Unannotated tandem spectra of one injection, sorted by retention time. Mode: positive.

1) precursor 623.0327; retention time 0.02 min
623.031:999 558.020:313 540.006:930 477.988:356 475.996:231 455.986:209 415.971:137 413.974:159 393.970:217 331.953:121

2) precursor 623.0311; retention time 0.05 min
623.032:999 558.017:316 540.004:988 477.989:353 475.996:209 455.986:196 415.974:151 413.975:114 393.972:209 331.952:140

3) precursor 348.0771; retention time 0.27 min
281.099:77 280.091:280 223.023:51 222.013:68 221.018:999 198.973:108 195.996:53 159.028:51 115.092:49 104.107:240

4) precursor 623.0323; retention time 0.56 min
623.032:844 558.016:298 541.006:158 540.008:999 477.987:381 475.994:225 455.987:204 415.973:152 413.977:132 393.971:232

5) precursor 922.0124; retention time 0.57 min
922.019:999 790.005:55 677.884:45 302.126:43 280.092:73 258.112:56 241.003:45 218.050:41 195.093:51 106.953:41

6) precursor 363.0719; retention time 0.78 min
339.180:61 189.038:76 188.049:80 187.045:999 187.013:160 182.068:60 172.022:329 170.048:64 154.011:61 124.057:90

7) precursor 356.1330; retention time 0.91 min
264.137:66 184.083:71 180.106:619 180.078:69 178.078:67 141.017:67 138.091:166 122.059:61 121.069:999 117.014:62

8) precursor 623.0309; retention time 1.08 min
623.031:935 558.015:355 540.006:999 477.991:361 475.993:235 455.987:250 415.972:142 413.977:135 393.971:280 331.955:146

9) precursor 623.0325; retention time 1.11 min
623.032:940 558.018:447 540.007:999 477.989:453 475.994:257 455.986:253 415.972:146 413.977:205 393.973:254 331.955:155

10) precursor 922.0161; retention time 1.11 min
922.016:999 790.005:45 303.076:29 175.039:29

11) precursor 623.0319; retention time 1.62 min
623.032:953 558.015:350 540.005:999 477.990:413 475.993:261 455.986:210 415.972:172 413.977:193 393.969:240 331.953:158

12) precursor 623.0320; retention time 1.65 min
623.031:999 558.015:302 541.013:127 540.006:994 477.987:390 475.994:223 455.985:201 415.974:155 413.973:132 393.970:233

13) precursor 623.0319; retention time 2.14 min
623.031:909 558.017:294 541.009:138 540.005:999 477.989:362 475.997:185 455.989:207 415.974:175 413.977:162 393.970:257

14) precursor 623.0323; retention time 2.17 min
623.035:999 558.018:332 540.007:995 477.990:433 475.996:245 455.989:210 415.973:158 413.978:164 393.972:240 331.953:136

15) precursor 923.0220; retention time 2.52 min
923.014:256 789.975:97 789.928:34 364.123:36 303.058:68 302.072:172 301.157:40 301.069:999 247.925:42 104.110:57

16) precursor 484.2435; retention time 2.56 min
467.230:91 466.231:282 423.222:181 209.132:144 190.038:63 185.078:71 184.074:999 166.124:64 120.087:74 104.109:261

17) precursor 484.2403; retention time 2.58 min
467.232:70 466.219:130 397.108:65 364.174:74 337.082:83 185.114:63 185.083:77 184.073:999 181.060:74 104.110:310

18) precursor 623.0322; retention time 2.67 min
623.032:879 558.017:341 540.006:999 477.990:357 475.991:219 455.988:221 415.973:142 413.977:147 393.968:184 351.960:111

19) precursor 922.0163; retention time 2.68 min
922.009:900 789.980:44 750.321:29 622.029:33 303.059:62 302.084:133 302.028:59 301.073:999 226.030:62

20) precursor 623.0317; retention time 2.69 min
623.032:901 558.016:381 540.006:999 477.989:375 475.994:257 455.990:203 415.973:159 413.974:156 393.971:255 331.954:143

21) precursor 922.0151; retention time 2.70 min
922.019:999 789.989:53 677.974:71 677.914:39 303.115:40 303.077:38 302.076:75 302.036:67 301.074:687 299.092:40

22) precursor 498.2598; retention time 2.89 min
496.161:43 481.235:55 480.246:100 437.216:43 378.164:40 223.131:79 185.079:73 184.072:999 184.029:48 104.109:310

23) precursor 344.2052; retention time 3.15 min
344.209:459 285.133:165 240.134:161 239.128:999 165.092:508 155.105:119 147.080:159 144.100:172 137.095:364 95.087:728

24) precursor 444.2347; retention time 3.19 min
412.203:110 389.125:80 380.191:93 229.127:85 198.081:73 185.076:75 184.075:999 184.044:155 140.100:76 104.115:214

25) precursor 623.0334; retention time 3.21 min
623.034:901 558.014:414 540.005:999 477.988:407 475.992:239 455.989:178 415.972:144 413.977:170 393.970:240 331.954:110

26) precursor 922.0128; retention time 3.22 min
922.018:999 920.209:34 871.293:35 728.236:35 677.974:67 376.117:34 310.175:40 301.058:40 184.085:33

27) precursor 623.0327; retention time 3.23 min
623.031:741 558.018:280 541.009:133 540.006:999 477.989:383 475.993:205 455.986:195 413.977:148 393.969:225 351.960:123

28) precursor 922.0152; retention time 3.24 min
922.021:999 790.022:41 567.276:31 563.230:41 378.137:35 378.082:35 365.209:41 301.116:42 184.074:30 113.066:32

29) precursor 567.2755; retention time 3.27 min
567.282:547 392.236:218 391.247:999 389.220:402 373.231:278 371.210:151 217.032:175 199.023:343 184.075:139 104.110:165

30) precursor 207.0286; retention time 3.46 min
197.010:19 190.034:24 167.042:42 151.031:16 150.026:108 149.026:999 148.970:27 122.034:29 121.032:227 121.010:27

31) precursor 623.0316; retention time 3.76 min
623.032:933 558.017:331 540.007:999 477.986:336 475.994:207 455.988:199 415.969:160 413.978:167 393.969:237 331.957:121

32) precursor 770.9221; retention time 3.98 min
515.287:161 514.282:545 498.272:83 497.274:306 496.272:999 479.264:160 478.260:563 460.251:277 353.248:107 335.236:215

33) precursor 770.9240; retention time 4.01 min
515.289:166 514.283:624 497.278:283 496.276:999 479.269:131 478.261:633 462.262:225 460.253:248 353.248:187 335.238:210

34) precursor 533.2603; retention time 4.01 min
518.254:999 500.241:461 478.259:574 460.251:616 411.249:810 353.245:345 335.234:702 255.212:559 253.197:370 148.005:831

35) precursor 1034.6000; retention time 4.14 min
1031.595:72 516.297:119 499.290:102 498.286:324 481.280:150 480.276:472 464.268:92 463.270:319 462.266:999 337.251:114

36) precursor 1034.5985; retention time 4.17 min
1031.593:76 516.297:126 499.290:104 498.287:325 481.279:150 480.276:479 464.267:93 463.269:325 462.266:999 337.251:125

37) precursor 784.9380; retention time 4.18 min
540.272:102 539.285:270 538.280:999 520.269:211 498.288:200 481.283:117 480.277:362 463.270:262 462.266:867 337.253:199

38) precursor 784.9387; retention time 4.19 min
540.283:102 539.285:289 538.280:999 520.268:230 502.262:110 498.288:215 480.278:380 463.269:286 462.265:934 337.251:145

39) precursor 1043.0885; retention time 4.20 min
1032.605:254 1031.599:442 539.284:333 538.279:999 516.298:400 499.288:219 498.288:722 480.276:650 463.269:231 462.266:672

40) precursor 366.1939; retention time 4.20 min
303.147:175 302.141:639 274.141:122 195.139:330 177.129:408 159.121:216 149.135:999 135.119:196 126.024:954 121.100:105

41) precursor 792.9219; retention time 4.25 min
554.248:108 538.274:262 520.268:89 500.219:98 498.289:163 481.283:92 480.277:367 463.271:284 462.267:999 337.257:180

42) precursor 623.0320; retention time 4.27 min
623.033:931 558.016:351 541.008:134 540.006:999 477.989:392 475.994:245 455.986:213 415.972:153 413.978:152 393.971:246

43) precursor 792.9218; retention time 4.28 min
560.264:97 538.283:340 520.271:95 498.283:143 481.279:133 480.272:349 464.269:107 463.265:231 462.268:999 337.248:210

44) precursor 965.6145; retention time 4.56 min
467.319:66 466.314:245 464.282:197 449.306:64 448.304:224 431.296:185 430.293:647 413.286:286 412.283:999 337.252:195

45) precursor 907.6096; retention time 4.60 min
482.297:96 465.287:296 464.281:814 408.308:188 390.301:133 373.294:105 372.288:553 355.280:207 354.278:999 337.252:203

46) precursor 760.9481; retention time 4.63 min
523.289:180 522.287:559 505.282:92 504.275:263 487.266:65 486.266:249 482.292:131 466.284:92 465.285:273 464.282:999

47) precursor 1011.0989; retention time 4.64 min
523.291:263 522.286:909 500.303:191 498.285:113 483.299:152 482.294:400 480.275:91 465.286:326 464.280:999 462.266:115

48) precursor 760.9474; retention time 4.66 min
523.292:236 522.284:705 504.273:233 500.301:109 486.265:128 482.292:144 466.284:94 465.288:271 464.282:999 397.271:73

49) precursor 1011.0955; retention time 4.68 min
999.602:117 524.285:90 523.287:286 522.286:999 501.304:203 500.303:700 483.296:110 482.295:387 465.284:232 464.281:844

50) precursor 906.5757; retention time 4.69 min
500.301:87 483.298:52 482.290:123 466.278:92 465.286:281 464.281:999 408.310:26 372.285:26 354.276:75 339.267:46

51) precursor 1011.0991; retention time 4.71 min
999.596:115 524.283:95 523.289:322 522.284:999 501.307:249 500.305:831 483.296:198 482.293:481 465.284:315 464.280:870

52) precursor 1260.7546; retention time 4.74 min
1022.587:224 1021.585:368 1000.601:224 999.604:414 523.292:204 522.286:742 501.307:328 500.303:999 482.292:473 464.281:445

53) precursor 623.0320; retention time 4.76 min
623.032:962 558.019:347 541.012:120 540.005:999 477.988:390 475.993:228 455.986:185 415.971:144 413.978:145 393.971:237

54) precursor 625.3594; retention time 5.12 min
623.033:321 622.030:999 558.022:53 541.006:62 540.006:178 477.989:84 413.302:136 396.297:187 395.293:636 184.075:56

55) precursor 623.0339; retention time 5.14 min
623.033:914 558.016:272 540.006:999 477.990:394 475.990:202 455.982:150 444.316:148 413.976:174 395.293:138 393.972:212

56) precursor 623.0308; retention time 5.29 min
623.032:999 558.016:372 540.005:959 477.990:344 475.997:217 455.988:170 415.972:148 413.977:143 393.970:262 331.955:152

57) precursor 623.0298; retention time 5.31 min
623.032:959 558.019:291 541.011:132 540.007:999 477.989:397 475.994:233 455.988:194 415.976:164 413.978:147 393.965:163

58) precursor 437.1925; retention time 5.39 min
437.193:999 367.265:32 303.117:60 254.195:33 184.075:105 175.150:30 159.128:31 147.120:32 137.044:31 119.083:32

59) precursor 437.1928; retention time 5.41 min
437.190:999 353.241:99 349.232:64 320.178:71 229.153:62 227.139:91 184.078:98 133.104:81 119.093:65 107.088:96

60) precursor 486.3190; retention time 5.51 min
486.318:999 484.374:26 484.295:58 484.252:31 365.136:28 323.278:29 185.073:36 184.073:128 175.155:39 175.107:28

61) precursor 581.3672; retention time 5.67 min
370.319:186 369.317:999 215.178:191 203.178:132 201.166:188 189.169:175 187.148:178 184.075:622 175.151:144 161.134:137

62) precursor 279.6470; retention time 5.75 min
244.029:145 240.097:147 228.980:204 216.980:209 190.962:109 184.072:999 167.024:125 149.013:182 125.002:137 104.108:238

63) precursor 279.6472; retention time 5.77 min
240.105:395 228.980:231 216.974:452 190.962:122 184.075:999 167.023:157 149.015:123 131.005:154 105.078:105 104.108:310

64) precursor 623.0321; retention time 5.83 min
623.032:999 558.017:349 540.007:976 477.988:404 475.994:232 455.988:164 415.971:149 413.980:150 393.973:248 184.074:218

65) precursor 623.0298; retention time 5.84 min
623.029:712 558.018:352 540.005:999 477.991:361 475.995:239 455.985:218 413.974:173 393.969:205 289.946:142 184.073:136

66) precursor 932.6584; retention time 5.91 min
518.319:17 498.342:50 497.342:250 496.337:999 479.331:18 478.327:62 459.250:11 185.077:19 184.074:348 104.109:108

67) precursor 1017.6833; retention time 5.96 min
544.336:90 523.351:82 522.352:316 519.326:120 518.323:205 497.339:132 496.337:491 184.075:999 184.031:78 104.109:127

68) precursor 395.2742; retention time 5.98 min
395.273:999 351.248:103 348.140:67 335.190:78 184.073:645 184.033:112 171.079:69 163.020:100 133.069:80 125.008:87

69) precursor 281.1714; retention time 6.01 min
281.175:160 228.980:203 216.980:629 198.971:163 190.963:367 184.074:999 167.024:168 131.003:183 104.109:476 95.088:238

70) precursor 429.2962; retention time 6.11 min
429.298:858 427.283:167 427.238:96 396.310:95 345.199:85 194.154:91 184.074:999 174.135:83 125.001:197 95.085:96

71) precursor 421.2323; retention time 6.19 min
421.231:790 322.151:133 321.143:999 221.054:456 203.047:178 184.073:302 164.992:54 146.984:468 141.085:54 107.092:52

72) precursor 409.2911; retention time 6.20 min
409.291:999 407.276:92 337.188:84 317.211:70 234.152:69 184.073:636 169.107:72 147.124:67 124.998:91 108.094:68

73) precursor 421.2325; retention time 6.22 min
421.230:898 419.270:88 370.193:67 322.150:89 321.143:999 221.057:531 203.047:138 184.073:322 146.982:733 109.105:52

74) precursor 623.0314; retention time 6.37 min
623.035:835 558.021:285 540.004:999 477.985:379 475.995:153 455.985:218 415.976:128 413.976:169 393.968:255 184.075:580

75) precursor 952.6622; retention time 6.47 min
548.364:49 547.356:278 546.352:999 546.225:36 489.292:23 488.284:130 488.216:21 487.275:412 184.075:85 104.110:268

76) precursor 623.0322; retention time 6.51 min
623.033:851 558.018:372 540.008:999 477.992:387 455.985:140 415.968:143 413.978:156 393.971:267 331.956:159 184.074:579

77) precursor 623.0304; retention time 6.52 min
623.033:999 558.013:320 540.003:804 477.990:401 475.992:268 455.985:173 415.972:128 393.969:242 331.955:121 184.075:457

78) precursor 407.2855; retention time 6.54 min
407.283:113 373.246:41 337.240:53 308.214:109 291.204:38 290.212:368 203.177:46 185.077:111 184.074:999 161.128:39

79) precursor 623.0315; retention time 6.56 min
623.032:920 558.017:261 540.006:999 477.989:432 475.993:220 455.989:211 415.969:148 393.967:197 331.956:128 184.074:476

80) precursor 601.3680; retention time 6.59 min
506.346:74 385.307:75 367.340:170 341.305:122 218.032:153 217.033:999 199.024:568 184.073:652 173.136:77 147.119:106

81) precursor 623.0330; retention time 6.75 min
623.033:811 558.015:262 541.010:164 540.008:999 477.986:333 475.994:292 455.988:189 413.973:161 393.971:221 184.074:512

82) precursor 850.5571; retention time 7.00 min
783.575:44 782.565:121 782.479:35 723.500:68 670.466:30 669.477:36 599.496:37 185.080:77 184.074:999 146.984:149

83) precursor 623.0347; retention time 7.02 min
623.032:731 558.011:254 540.006:999 477.988:293 475.995:226 455.991:221 415.972:181 413.974:161 393.973:228 184.075:268

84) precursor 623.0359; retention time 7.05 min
623.029:999 558.018:289 541.017:203 540.008:994 477.989:483 475.997:306 455.983:214 413.975:177 393.972:281 184.071:235

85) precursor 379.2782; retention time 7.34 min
379.279:999 377.291:52 331.226:65 264.274:65 184.073:86 184.048:56 177.153:51

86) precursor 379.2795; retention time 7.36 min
379.275:999 377.267:75 264.262:49 185.057:56 184.070:165 124.977:45 122.070:46

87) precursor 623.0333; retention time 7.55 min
623.032:803 558.024:369 541.009:151 540.006:999 477.990:388 475.990:183 455.988:224 415.970:151 413.971:154 184.075:545

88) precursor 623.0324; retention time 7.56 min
623.034:949 558.018:366 541.000:152 540.007:999 477.993:459 475.994:319 455.991:230 413.971:207 393.972:256 184.073:374

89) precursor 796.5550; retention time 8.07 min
796.556:168 780.553:136 738.469:133 737.472:273 614.482:183 613.478:452 597.483:156 184.074:999 146.984:739 100.115:231

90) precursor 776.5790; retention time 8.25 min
722.481:52 721.476:542 598.487:99 597.482:874 575.501:420 465.237:58 198.089:81 185.077:58 184.074:999 146.983:924

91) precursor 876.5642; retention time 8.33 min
810.616:218 810.565:180 809.587:609 808.588:999 750.508:235 749.505:374 626.520:251 625.519:505 184.072:588 146.984:939

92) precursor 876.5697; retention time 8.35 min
810.606:215 809.594:455 808.580:730 750.495:140 749.514:392 626.524:210 625.508:296 305.978:200 184.076:505 146.984:999

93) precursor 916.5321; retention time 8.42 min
782.563:383 781.543:417 780.547:999 723.492:182 721.476:509 599.505:127 597.482:463 575.500:160 184.071:153 146.986:386

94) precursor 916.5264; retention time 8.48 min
783.567:153 782.559:281 781.548:596 780.550:901 722.483:212 721.471:381 598.486:186 597.481:452 184.078:170 146.983:999

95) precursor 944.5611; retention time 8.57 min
810.587:187 810.544:276 809.589:492 808.588:999 806.561:190 750.489:167 749.501:382 625.513:429 184.075:348 146.985:560

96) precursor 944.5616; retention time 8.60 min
810.600:316 809.584:461 808.584:934 806.564:250 750.503:235 749.514:600 626.518:220 625.512:532 184.077:337 146.985:999

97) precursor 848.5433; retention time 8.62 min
782.566:273 781.553:421 780.546:723 722.475:220 721.478:586 599.499:174 597.485:557 575.508:153 184.073:282 146.984:999

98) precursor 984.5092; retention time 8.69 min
783.586:170 782.562:279 781.554:279 780.552:999 723.480:142 721.471:315 599.497:118 597.486:324 184.069:134 146.983:296

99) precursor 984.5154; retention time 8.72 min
808.585:313 783.556:222 782.566:314 781.557:327 781.498:177 780.545:999 721.474:239 597.486:244 184.072:195 146.986:598

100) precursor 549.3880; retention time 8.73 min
549.389:999 547.409:71 488.264:34 438.264:65 437.247:54 228.155:37 184.079:51 154.055:35 139.036:34

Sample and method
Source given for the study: animalia
Acquired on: maXis
Preparation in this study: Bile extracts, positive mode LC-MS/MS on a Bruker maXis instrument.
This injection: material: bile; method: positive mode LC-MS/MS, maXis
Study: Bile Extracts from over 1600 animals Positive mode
